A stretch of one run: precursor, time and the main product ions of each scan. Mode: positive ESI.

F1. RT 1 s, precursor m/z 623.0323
(623.031; 999)
(558.016; 351)
(541.012; 86)
(540.006; 968)
(477.990; 359)
(475.998; 218)
(457.995; 43)
(455.985; 185)
(415.971; 108)
(413.979; 109)
(411.983; 45)
(393.972; 209)
(373.965; 45)
(351.958; 90)
(331.953; 102)
(311.945; 62)
(289.940; 45)
(247.935; 40)

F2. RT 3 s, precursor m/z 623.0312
(623.034; 999)
(558.016; 250)
(541.008; 109)
(540.006; 766)
(477.990; 347)
(475.991; 155)
(457.982; 44)
(455.988; 170)
(415.976; 113)
(413.979; 116)
(393.971; 135)
(353.954; 62)
(351.959; 74)
(331.948; 62)
(289.942; 62)
(287.951; 51)
(269.932; 46)
(125.992; 44)

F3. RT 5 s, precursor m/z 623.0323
(623.034; 999)
(559.019; 38)
(558.018; 199)
(541.010; 94)
(540.007; 666)
(477.991; 243)
(475.991; 168)
(457.987; 49)
(455.989; 167)
(415.974; 63)
(413.976; 98)
(393.971; 133)
(353.958; 36)
(351.962; 70)
(331.954; 46)
(329.958; 35)
(309.954; 35)
(290.931; 38)

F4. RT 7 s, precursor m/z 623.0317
(623.033; 999)
(558.016; 261)
(541.009; 70)
(540.006; 819)
(478.989; 44)
(477.986; 321)
(475.994; 146)
(457.983; 45)
(455.987; 161)
(415.973; 117)
(413.980; 111)
(393.971; 170)
(351.958; 71)
(333.948; 43)
(331.955; 94)
(291.936; 53)
(269.941; 40)

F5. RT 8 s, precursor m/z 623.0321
(623.033; 999)
(558.017; 300)
(541.010; 92)
(540.006; 989)
(477.990; 344)
(475.992; 192)
(457.983; 55)
(455.991; 140)
(415.974; 186)
(413.977; 100)
(393.971; 238)
(391.974; 58)
(351.963; 57)
(331.952; 120)
(329.957; 63)
(290.926; 52)
(289.943; 76)
(269.936; 44)

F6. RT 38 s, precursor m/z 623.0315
(623.032; 999)
(559.024; 53)
(558.018; 328)
(541.011; 107)
(540.005; 870)
(478.987; 71)
(477.990; 351)
(475.996; 229)
(457.983; 64)
(455.988; 198)
(415.973; 150)
(413.981; 103)
(393.969; 245)
(373.965; 70)
(351.958; 88)
(331.957; 107)
(311.948; 45)
(289.942; 83)

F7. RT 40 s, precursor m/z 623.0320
(623.033; 999)
(559.016; 43)
(558.017; 256)
(541.011; 106)
(540.005; 870)
(477.987; 297)
(475.993; 184)
(457.984; 44)
(455.989; 170)
(415.971; 120)
(413.976; 114)
(393.971; 222)
(351.954; 93)
(331.953; 107)
(290.927; 43)
(289.944; 46)
(269.937; 52)
(125.991; 46)

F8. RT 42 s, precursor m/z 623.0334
(623.033; 999)
(558.016; 260)
(541.013; 80)
(540.008; 849)
(478.996; 45)
(477.991; 297)
(475.991; 200)
(455.984; 158)
(415.974; 102)
(413.979; 112)
(395.969; 56)
(393.971; 181)
(373.966; 40)
(351.960; 57)
(331.949; 66)
(309.947; 41)
(289.943; 53)
(269.937; 54)

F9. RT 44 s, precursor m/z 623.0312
(623.031; 999)
(559.018; 63)
(558.017; 272)
(541.009; 99)
(540.005; 802)
(477.989; 305)
(475.995; 168)
(455.989; 177)
(415.975; 85)
(413.975; 101)
(411.979; 40)
(393.970; 156)
(373.962; 38)
(353.952; 38)
(351.960; 87)
(331.952; 55)
(291.940; 40)
(289.943; 67)

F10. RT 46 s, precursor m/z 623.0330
(623.032; 971)
(559.021; 45)
(558.016; 286)
(541.006; 94)
(540.006; 999)
(478.994; 78)
(477.990; 276)
(475.994; 168)
(457.989; 50)
(455.989; 135)
(415.973; 92)
(413.974; 72)
(393.970; 188)
(373.961; 43)
(351.962; 84)
(331.952; 79)
(289.943; 47)
(247.935; 54)

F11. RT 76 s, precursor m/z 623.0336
(623.032; 999)
(558.015; 222)
(541.007; 74)
(540.007; 793)
(478.994; 54)
(477.988; 307)
(475.992; 122)
(457.986; 59)
(455.990; 141)
(415.969; 94)
(413.980; 118)
(395.968; 39)
(393.973; 166)
(373.964; 46)
(351.959; 67)
(331.953; 96)
(289.941; 52)
(269.938; 37)

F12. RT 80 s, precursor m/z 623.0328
(623.032; 999)
(602.026; 40)
(558.016; 238)
(541.006; 97)
(540.005; 828)
(477.988; 261)
(475.996; 159)
(457.981; 76)
(455.987; 170)
(415.971; 124)
(413.976; 98)
(395.965; 68)
(393.969; 155)
(353.954; 42)
(351.956; 90)
(331.953; 76)
(290.928; 56)
(289.944; 51)

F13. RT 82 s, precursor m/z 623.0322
(623.031; 890)
(558.016; 232)
(541.011; 94)
(540.006; 999)
(477.986; 332)
(475.993; 247)
(457.985; 91)
(455.989; 130)
(415.973; 98)
(413.978; 120)
(393.970; 136)
(353.955; 57)
(351.959; 72)
(333.953; 48)
(331.955; 95)
(289.943; 56)
(287.946; 48)
(125.991; 57)

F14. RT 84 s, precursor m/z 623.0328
(623.032; 999)
(559.017; 45)
(558.014; 355)
(541.013; 104)
(540.006; 894)
(477.988; 323)
(476.994; 47)
(475.993; 204)
(455.985; 140)
(415.973; 117)
(413.974; 140)
(393.972; 150)
(353.954; 76)
(351.959; 85)
(349.968; 43)
(331.954; 97)

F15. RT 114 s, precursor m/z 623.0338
(623.032; 999)
(559.014; 49)
(558.015; 329)
(541.010; 120)
(540.005; 856)
(478.996; 50)
(477.991; 391)
(475.993; 229)
(455.986; 171)
(415.970; 155)
(413.978; 118)
(395.967; 52)
(393.972; 243)
(351.960; 59)
(333.953; 46)
(331.954; 121)
(329.958; 46)
(289.944; 56)

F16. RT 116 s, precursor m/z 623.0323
(623.031; 950)
(559.018; 50)
(558.018; 310)
(541.013; 90)
(540.006; 999)
(478.988; 53)
(477.990; 352)
(475.993; 210)
(457.986; 48)
(455.989; 173)
(415.974; 157)
(413.974; 131)
(393.970; 133)
(351.961; 91)
(331.952; 84)
(311.950; 47)
(291.937; 48)
(290.927; 47)

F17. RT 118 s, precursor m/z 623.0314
(623.032; 999)
(559.015; 40)
(558.016; 211)
(541.017; 83)
(540.006; 748)
(477.990; 294)
(475.995; 135)
(455.989; 113)
(415.973; 110)
(413.979; 100)
(393.968; 145)
(353.955; 64)
(351.960; 53)
(333.947; 49)
(331.951; 55)
(289.943; 40)

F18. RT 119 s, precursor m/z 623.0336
(623.033; 999)
(558.013; 248)
(541.009; 66)
(540.008; 749)
(477.991; 251)
(475.995; 146)
(457.986; 53)
(455.987; 135)
(415.976; 83)
(413.975; 127)
(393.973; 135)
(373.967; 43)
(351.957; 52)
(333.954; 45)
(331.954; 72)
(289.940; 76)
(269.939; 45)

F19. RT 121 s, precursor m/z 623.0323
(623.032; 999)
(558.015; 347)
(541.004; 119)
(540.007; 831)
(477.990; 340)
(475.994; 161)
(455.990; 155)
(415.971; 164)
(413.975; 140)
(395.965; 55)
(393.972; 183)
(351.960; 85)
(331.953; 113)
(329.958; 54)
(291.938; 61)
(290.930; 49)
(289.947; 58)
(248.982; 47)

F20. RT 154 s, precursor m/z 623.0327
(623.032; 999)
(558.020; 258)
(541.009; 94)
(540.005; 891)
(477.990; 258)
(475.991; 173)
(455.983; 161)
(415.974; 79)
(413.980; 81)
(393.971; 135)
(373.968; 50)
(353.955; 42)
(351.959; 81)
(333.956; 48)
(331.952; 37)
(329.961; 57)
(291.934; 44)
(289.940; 51)

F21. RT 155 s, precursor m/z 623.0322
(623.031; 999)
(559.023; 45)
(558.016; 271)
(541.006; 80)
(540.006; 864)
(477.987; 375)
(475.993; 170)
(457.984; 49)
(456.990; 45)
(455.985; 153)
(415.970; 115)
(413.973; 122)
(395.970; 62)
(393.971; 149)
(351.963; 74)
(333.951; 47)
(331.961; 46)
(269.938; 77)

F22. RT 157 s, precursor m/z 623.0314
(623.035; 999)
(559.017; 46)
(558.018; 199)
(541.007; 99)
(540.008; 789)
(477.990; 371)
(475.992; 172)
(457.987; 40)
(455.988; 131)
(415.971; 70)
(413.972; 135)
(393.971; 153)
(391.973; 42)
(353.952; 48)
(351.958; 50)
(349.966; 37)
(331.953; 123)
(289.946; 54)

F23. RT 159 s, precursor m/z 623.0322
(623.031; 999)
(558.014; 310)
(541.008; 131)
(540.006; 883)
(478.991; 55)
(477.989; 396)
(475.996; 223)
(457.977; 62)
(455.985; 140)
(415.972; 101)
(413.975; 116)
(393.971; 219)
(373.964; 45)
(351.964; 93)
(331.954; 117)
(289.942; 62)

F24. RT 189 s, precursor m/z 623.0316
(623.034; 999)
(558.016; 364)
(541.012; 76)
(540.006; 978)
(478.989; 44)
(477.989; 372)
(475.994; 170)
(457.985; 58)
(455.986; 149)
(415.972; 95)
(413.976; 98)
(395.972; 45)
(393.970; 192)
(373.967; 49)
(351.959; 82)
(331.955; 73)
(329.958; 41)
(291.940; 49)

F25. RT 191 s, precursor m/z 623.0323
(623.032; 999)
(602.026; 52)
(558.018; 271)
(541.009; 168)
(540.008; 980)
(477.989; 339)
(475.991; 229)
(455.991; 166)
(415.974; 139)
(413.980; 86)
(395.973; 60)
(393.972; 188)
(351.960; 100)
(331.954; 85)
(325.163; 54)
(289.945; 59)
(287.949; 49)
(269.937; 49)

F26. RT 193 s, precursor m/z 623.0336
(623.033; 999)
(558.018; 253)
(541.005; 73)
(540.006; 705)
(477.990; 284)
(475.993; 166)
(457.982; 62)
(455.987; 150)
(415.975; 107)
(413.978; 99)
(393.968; 129)
(373.965; 53)
(371.970; 45)
(351.957; 56)
(333.950; 43)
(331.956; 68)
(289.946; 44)
(269.932; 45)

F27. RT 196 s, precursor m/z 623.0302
(623.029; 999)
(558.018; 256)
(541.009; 91)
(540.005; 759)
(477.988; 320)
(475.989; 215)
(455.988; 97)
(415.976; 96)
(413.977; 143)
(393.969; 139)
(373.966; 58)
(351.960; 148)
(331.950; 86)
(311.946; 41)
(290.929; 50)
(289.944; 52)
(125.991; 42)
(123.040; 44)

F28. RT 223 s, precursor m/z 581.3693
(450.275; 106)
(324.179; 48)
(323.175; 137)
(295.183; 62)
(279.122; 30)
(209.044; 41)
(149.115; 76)
(148.112; 999)
(123.080; 37)
(100.113; 44)

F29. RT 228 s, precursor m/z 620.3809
(558.016; 333)
(541.001; 135)
(540.005; 999)
(478.984; 70)
(477.990; 414)
(475.994; 243)
(455.989; 148)
(415.974; 162)
(413.980; 155)
(393.971; 156)
(353.951; 61)
(351.956; 91)
(349.960; 63)
(331.952; 71)
(289.942; 82)
(287.943; 66)
(223.093; 57)
(187.122; 101)

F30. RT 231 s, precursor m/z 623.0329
(623.033; 999)
(558.018; 209)
(541.007; 99)
(540.007; 805)
(477.991; 243)
(475.994; 203)
(457.984; 50)
(455.988; 137)
(415.976; 102)
(413.975; 91)
(393.972; 171)
(353.965; 42)
(333.947; 44)
(331.954; 108)
(329.961; 56)
(323.146; 50)
(225.100; 67)
(137.058; 58)

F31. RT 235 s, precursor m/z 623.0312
(623.031; 999)
(558.015; 254)
(541.007; 103)
(540.006; 784)
(477.988; 277)
(475.991; 138)
(457.988; 67)
(455.989; 174)
(415.973; 134)
(413.975; 102)
(395.966; 55)
(393.969; 151)
(351.964; 78)
(333.949; 51)
(331.951; 65)
(181.084; 40)
(125.992; 43)
(123.042; 40)

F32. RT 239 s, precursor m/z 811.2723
(681.319; 71)
(459.218; 91)
(436.139; 91)
(435.143; 518)
(418.140; 233)
(417.129; 999)
(415.196; 68)
(391.202; 69)
(381.191; 69)
(378.145; 76)
(357.109; 72)
(329.154; 85)
(307.155; 70)
(253.142; 74)
(239.130; 72)
(195.095; 84)
(193.082; 111)
(123.040; 185)

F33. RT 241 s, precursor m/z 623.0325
(623.031; 999)
(559.021; 52)
(558.015; 204)
(541.009; 118)
(540.003; 683)
(477.988; 229)
(475.996; 153)
(455.989; 140)
(415.970; 63)
(413.978; 87)
(393.969; 124)
(385.089; 80)
(373.973; 51)
(351.957; 52)
(331.953; 61)
(290.928; 47)
(209.080; 47)
(181.081; 48)

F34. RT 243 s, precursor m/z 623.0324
(623.032; 999)
(558.017; 369)
(541.004; 105)
(540.005; 848)
(477.993; 367)
(475.995; 213)
(455.988; 154)
(415.973; 95)
(413.974; 107)
(393.970; 153)
(371.971; 53)
(351.962; 70)
(333.952; 64)
(331.953; 164)
(290.925; 61)
(279.121; 60)
(197.078; 73)
(123.041; 88)

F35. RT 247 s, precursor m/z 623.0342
(623.033; 999)
(558.015; 328)
(541.013; 100)
(540.006; 770)
(477.990; 350)
(475.995; 208)
(457.986; 72)
(455.987; 193)
(415.971; 127)
(413.976; 103)
(393.969; 157)
(351.962; 100)
(337.119; 49)
(333.950; 67)
(331.953; 103)
(323.152; 49)
(291.944; 50)
(123.041; 57)

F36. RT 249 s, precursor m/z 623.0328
(623.031; 999)
(558.015; 293)
(541.004; 69)
(540.007; 816)
(478.988; 50)
(477.990; 373)
(475.994; 130)
(455.991; 138)
(415.974; 133)
(413.982; 118)
(395.961; 49)
(393.970; 245)
(351.961; 54)
(289.943; 49)
(237.110; 49)
(209.079; 64)
(197.077; 63)
(193.084; 52)

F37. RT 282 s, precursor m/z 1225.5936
(615.310; 75)
(614.305; 364)
(613.301; 999)
(596.294; 90)
(595.292; 300)
(577.282; 94)
(559.271; 74)
(547.269; 93)
(541.259; 57)
(529.260; 99)
(517.256; 132)
(499.249; 104)
(494.261; 75)
(493.258; 230)
(475.249; 88)
(471.254; 89)
(463.250; 65)
(445.237; 50)

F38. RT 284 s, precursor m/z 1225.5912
(614.307; 418)
(613.303; 999)
(596.292; 232)
(595.288; 555)
(577.280; 159)
(559.271; 101)
(547.261; 86)
(541.261; 85)
(529.259; 226)
(523.250; 83)
(517.263; 365)
(499.250; 214)
(493.260; 350)
(476.254; 106)
(475.249; 150)
(471.253; 202)
(463.247; 124)
(433.243; 114)

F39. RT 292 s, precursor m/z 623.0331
(623.034; 999)
(559.019; 93)
(558.015; 367)
(541.005; 104)
(540.006; 970)
(477.987; 312)
(475.992; 175)
(457.983; 86)
(455.987; 160)
(415.978; 110)
(413.977; 113)
(393.971; 150)
(331.948; 88)
(311.148; 94)
(287.954; 97)
(125.991; 82)
(123.080; 94)
(123.040; 89)

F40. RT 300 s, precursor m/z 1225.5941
(614.307; 341)
(613.303; 999)
(596.300; 220)
(595.289; 490)
(577.281; 210)
(547.268; 149)
(541.255; 120)
(529.258; 404)
(517.257; 430)
(500.254; 137)
(499.246; 339)
(494.263; 155)
(493.258; 444)
(475.250; 280)
(471.254; 415)
(463.248; 206)
(445.240; 149)
(433.238; 152)

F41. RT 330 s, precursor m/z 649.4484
(649.450; 999)
(381.190; 87)
(361.273; 70)
(349.187; 74)
(341.154; 84)
(329.158; 95)
(327.140; 110)
(311.148; 88)
(291.124; 84)
(255.124; 102)
(253.099; 78)
(197.077; 115)
(195.101; 133)
(169.085; 80)
(123.080; 73)
(123.043; 90)
(121.063; 76)
(97.068; 71)

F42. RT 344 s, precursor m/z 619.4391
(619.439; 999)
(558.014; 66)
(541.010; 17)
(540.007; 106)
(477.992; 38)
(475.992; 23)
(455.989; 26)
(415.974; 17)
(413.980; 19)
(393.971; 31)
(331.960; 24)
(267.118; 20)
(209.080; 14)
(197.078; 14)
(181.082; 24)
(139.076; 14)
(123.080; 23)
(123.040; 23)

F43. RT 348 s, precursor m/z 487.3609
(487.362; 999)
(297.130; 15)
(283.115; 34)
(255.113; 18)
(225.103; 20)
(223.090; 15)
(209.077; 44)
(197.080; 22)
(195.097; 20)
(181.084; 24)
(179.066; 16)
(139.077; 28)
(123.118; 22)
(123.082; 26)
(123.040; 63)
(121.062; 23)
(109.099; 18)
(97.065; 22)

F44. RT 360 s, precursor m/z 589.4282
(589.428; 999)
(587.407; 39)
(341.159; 57)
(329.157; 79)
(311.150; 40)
(255.119; 49)
(251.124; 53)
(237.113; 43)
(221.114; 40)
(209.079; 45)
(197.078; 103)
(195.100; 42)
(183.067; 49)
(181.084; 67)
(163.074; 42)
(137.058; 79)
(123.080; 44)
(97.065; 43)

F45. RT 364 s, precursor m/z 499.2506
(369.188; 328)
(311.148; 305)
(267.123; 287)
(255.118; 425)
(253.141; 402)
(237.110; 999)
(235.132; 270)
(223.092; 316)
(209.079; 276)
(197.082; 437)
(195.098; 322)
(193.121; 314)
(181.081; 893)
(177.090; 294)
(165.052; 276)
(137.056; 436)
(123.081; 305)
(123.041; 981)

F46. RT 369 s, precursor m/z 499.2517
(295.150; 275)
(267.123; 401)
(255.123; 563)
(253.106; 262)
(251.124; 401)
(237.110; 845)
(235.135; 342)
(223.094; 423)
(209.081; 652)
(197.080; 561)
(195.099; 353)
(181.081; 409)
(179.070; 312)
(139.073; 264)
(137.059; 351)
(125.021; 255)
(123.079; 285)
(123.041; 999)

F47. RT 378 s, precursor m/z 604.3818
(604.382; 999)
(602.367; 120)
(601.433; 8)
(549.323; 27)
(548.320; 81)
(546.302; 9)
(474.246; 18)
(329.160; 16)
(313.162; 10)
(271.120; 9)
(267.120; 11)
(197.077; 21)
(193.084; 10)
(181.085; 9)
(179.070; 10)
(137.058; 8)
(123.082; 9)
(123.041; 31)

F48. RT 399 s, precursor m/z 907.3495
(907.350; 999)
(651.407; 68)
(459.228; 42)
(443.234; 51)
(413.178; 42)
(403.192; 45)
(387.198; 44)
(329.156; 59)
(255.121; 59)
(253.108; 42)
(251.125; 46)
(237.110; 68)
(211.094; 47)
(209.081; 70)
(195.098; 54)
(137.058; 45)
(123.081; 48)
(123.040; 103)

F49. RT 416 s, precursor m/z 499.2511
(295.155; 569)
(267.119; 332)
(253.107; 501)
(251.125; 414)
(237.110; 656)
(235.131; 351)
(223.096; 572)
(209.081; 508)
(197.079; 594)
(195.099; 666)
(193.082; 506)
(183.063; 348)
(181.085; 994)
(179.106; 301)
(179.069; 428)
(137.056; 291)
(123.042; 999)
(121.062; 291)

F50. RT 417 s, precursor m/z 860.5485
(860.549; 999)
(858.533; 306)
(858.430; 12)
(805.496; 14)
(804.485; 34)
(802.476; 11)
(459.219; 11)
(255.120; 25)
(253.108; 14)
(237.110; 11)
(223.095; 16)
(221.113; 12)
(209.077; 13)
(197.080; 19)
(195.097; 25)
(181.085; 12)
(137.056; 17)
(123.042; 26)

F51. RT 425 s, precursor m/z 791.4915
(791.492; 999)
(789.604; 7)
(736.433; 14)
(735.432; 49)
(661.350; 6)
(385.182; 7)
(369.192; 6)
(341.156; 7)
(329.156; 7)
(283.117; 6)
(255.121; 10)
(251.131; 7)
(223.094; 10)
(209.076; 10)
(197.080; 10)
(184.073; 7)
(137.056; 10)
(123.041; 19)

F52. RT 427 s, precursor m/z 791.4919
(791.492; 999)
(736.436; 20)
(735.427; 63)
(403.195; 15)
(387.198; 15)
(369.191; 13)
(329.160; 10)
(311.146; 11)
(255.121; 18)
(253.104; 13)
(251.127; 14)
(209.079; 18)
(197.079; 14)
(195.098; 16)
(184.074; 13)
(181.084; 18)
(137.056; 13)
(123.041; 31)

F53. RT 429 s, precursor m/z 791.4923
(791.492; 999)
(736.443; 13)
(735.431; 47)
(661.355; 14)
(415.194; 10)
(403.196; 11)
(341.161; 12)
(329.157; 13)
(255.121; 21)
(253.105; 13)
(223.094; 13)
(211.096; 9)
(209.078; 17)
(197.079; 15)
(184.076; 11)
(181.084; 13)
(137.058; 16)
(123.042; 26)

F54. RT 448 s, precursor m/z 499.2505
(497.240; 243)
(309.167; 393)
(267.119; 247)
(255.119; 374)
(253.142; 217)
(251.126; 420)
(237.109; 331)
(223.093; 265)
(221.118; 263)
(209.079; 279)
(195.098; 397)
(183.064; 265)
(181.083; 602)
(179.105; 248)
(179.067; 257)
(165.052; 209)
(137.057; 294)
(123.041; 999)

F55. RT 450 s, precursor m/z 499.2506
(325.165; 263)
(309.167; 318)
(295.152; 266)
(255.120; 548)
(251.124; 324)
(237.109; 783)
(235.130; 344)
(221.114; 307)
(209.077; 288)
(197.079; 407)
(195.100; 500)
(193.082; 265)
(183.063; 253)
(181.083; 807)
(179.104; 506)
(179.066; 266)
(137.058; 505)
(123.041; 999)

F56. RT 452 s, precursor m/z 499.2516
(499.251; 459)
(295.154; 419)
(267.124; 334)
(255.120; 415)
(253.107; 284)
(251.124; 275)
(239.126; 270)
(237.110; 599)
(223.095; 287)
(197.079; 391)
(195.099; 459)
(183.064; 258)
(181.085; 811)
(179.105; 252)
(179.068; 262)
(177.089; 260)
(137.058; 316)
(123.042; 999)

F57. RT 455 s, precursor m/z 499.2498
(367.169; 339)
(309.168; 351)
(295.151; 433)
(255.120; 649)
(253.140; 290)
(253.106; 401)
(237.110; 628)
(223.094; 504)
(209.078; 388)
(197.079; 432)
(195.099; 481)
(193.085; 319)
(183.064; 311)
(181.084; 999)
(164.079; 302)
(137.058; 540)
(123.042; 771)
(121.064; 343)

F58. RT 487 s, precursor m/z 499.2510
(499.253; 270)
(309.168; 283)
(295.151; 531)
(255.121; 462)
(253.146; 274)
(251.129; 328)
(237.109; 636)
(235.130; 310)
(223.095; 389)
(221.114; 247)
(209.078; 336)
(197.081; 310)
(195.100; 460)
(183.061; 230)
(181.083; 849)
(179.070; 365)
(137.056; 250)
(123.042; 999)

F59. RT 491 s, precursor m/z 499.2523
(309.134; 349)
(283.112; 296)
(255.121; 579)
(253.106; 553)
(237.111; 875)
(235.130; 272)
(223.096; 500)
(211.094; 317)
(197.079; 484)
(195.100; 287)
(193.086; 342)
(183.064; 294)
(181.084; 871)
(179.069; 333)
(165.051; 294)
(137.057; 493)
(123.042; 999)
(121.063; 373)

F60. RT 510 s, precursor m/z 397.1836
(397.187; 520)
(395.201; 355)
(394.349; 263)
(267.119; 533)
(265.105; 261)
(263.160; 258)
(237.111; 318)
(223.094; 367)
(209.078; 999)
(207.097; 263)
(195.098; 295)
(193.084; 320)
(191.071; 291)
(183.062; 335)
(181.088; 261)
(137.060; 427)
(123.041; 939)
(121.060; 274)

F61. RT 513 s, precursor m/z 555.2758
(555.275; 258)
(553.484; 262)
(311.146; 388)
(295.150; 687)
(267.120; 254)
(255.122; 337)
(251.127; 311)
(239.127; 259)
(237.111; 630)
(235.131; 328)
(223.095; 291)
(209.079; 654)
(195.099; 594)
(181.082; 607)
(179.067; 350)
(177.087; 373)
(137.057; 564)
(123.041; 999)

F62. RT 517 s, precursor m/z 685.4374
(685.437; 999)
(123.042; 7)

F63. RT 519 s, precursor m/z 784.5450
(411.197; 80)
(399.205; 87)
(387.196; 79)
(385.188; 80)
(381.185; 85)
(369.190; 91)
(295.153; 129)
(255.119; 145)
(253.106; 147)
(251.124; 122)
(237.112; 144)
(209.079; 144)
(197.077; 106)
(181.083; 147)
(137.058; 104)
(123.100; 138)
(123.043; 204)
(122.097; 999)

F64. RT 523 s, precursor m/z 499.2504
(499.253; 296)
(369.190; 331)
(309.165; 245)
(295.149; 325)
(293.168; 247)
(255.119; 526)
(253.103; 244)
(237.109; 439)
(235.131; 492)
(223.093; 263)
(211.094; 308)
(209.078; 273)
(195.097; 461)
(193.084; 312)
(181.082; 699)
(137.056; 384)
(123.040; 999)
(121.061; 302)

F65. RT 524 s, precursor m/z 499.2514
(369.187; 305)
(295.152; 652)
(267.124; 369)
(255.120; 560)
(253.140; 257)
(253.107; 380)
(251.124; 356)
(237.111; 460)
(235.133; 257)
(223.093; 263)
(211.096; 311)
(209.078; 510)
(197.080; 396)
(195.098; 491)
(193.085; 398)
(181.085; 933)
(137.055; 424)
(123.042; 999)

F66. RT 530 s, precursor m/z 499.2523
(499.250; 329)
(295.152; 563)
(255.122; 554)
(253.144; 340)
(253.105; 279)
(251.128; 322)
(237.111; 838)
(223.091; 341)
(209.081; 301)
(197.078; 308)
(195.098; 345)
(193.083; 283)
(183.066; 388)
(181.083; 575)
(179.106; 294)
(179.068; 267)
(137.057; 429)
(123.042; 999)

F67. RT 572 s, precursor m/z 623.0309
(623.032; 999)
(559.017; 49)
(558.017; 336)
(541.012; 146)
(540.007; 817)
(478.990; 54)
(477.992; 266)
(475.992; 149)
(457.983; 54)
(455.989; 180)
(415.974; 78)
(413.977; 110)
(393.969; 182)
(373.968; 51)
(351.959; 85)
(341.157; 46)
(331.955; 55)
(290.927; 46)

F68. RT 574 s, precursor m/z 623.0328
(623.032; 999)
(558.013; 307)
(541.008; 86)
(540.006; 868)
(478.999; 57)
(477.991; 343)
(475.994; 168)
(457.988; 42)
(456.990; 43)
(455.987; 176)
(435.981; 42)
(415.972; 136)
(413.978; 104)
(393.971; 112)
(351.956; 61)
(333.948; 54)
(331.954; 75)
(289.944; 46)

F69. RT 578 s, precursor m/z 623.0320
(623.030; 999)
(558.015; 259)
(541.011; 152)
(540.006; 895)
(477.990; 310)
(475.993; 153)
(457.979; 91)
(455.987; 136)
(415.974; 137)
(413.980; 101)
(395.960; 57)
(393.969; 207)
(351.955; 57)
(331.957; 60)
(291.937; 57)
(287.949; 42)
(269.935; 48)
(125.992; 65)

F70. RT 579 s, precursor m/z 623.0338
(623.033; 999)
(558.013; 246)
(541.009; 97)
(540.006; 835)
(477.990; 286)
(476.993; 44)
(475.991; 244)
(455.986; 185)
(415.974; 93)
(413.979; 71)
(393.967; 116)
(353.958; 47)
(351.959; 50)
(331.951; 48)
(329.961; 49)
(311.948; 47)
(290.932; 49)
(289.943; 85)

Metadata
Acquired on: impact HD
Study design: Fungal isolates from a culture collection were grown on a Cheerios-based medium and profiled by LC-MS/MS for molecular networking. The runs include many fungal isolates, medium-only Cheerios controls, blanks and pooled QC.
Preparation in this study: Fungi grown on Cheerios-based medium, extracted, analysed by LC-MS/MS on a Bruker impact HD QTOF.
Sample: medium: Cheerios-based medium; method: LC-MS/MS, Bruker impact HD; run type: medium control
Data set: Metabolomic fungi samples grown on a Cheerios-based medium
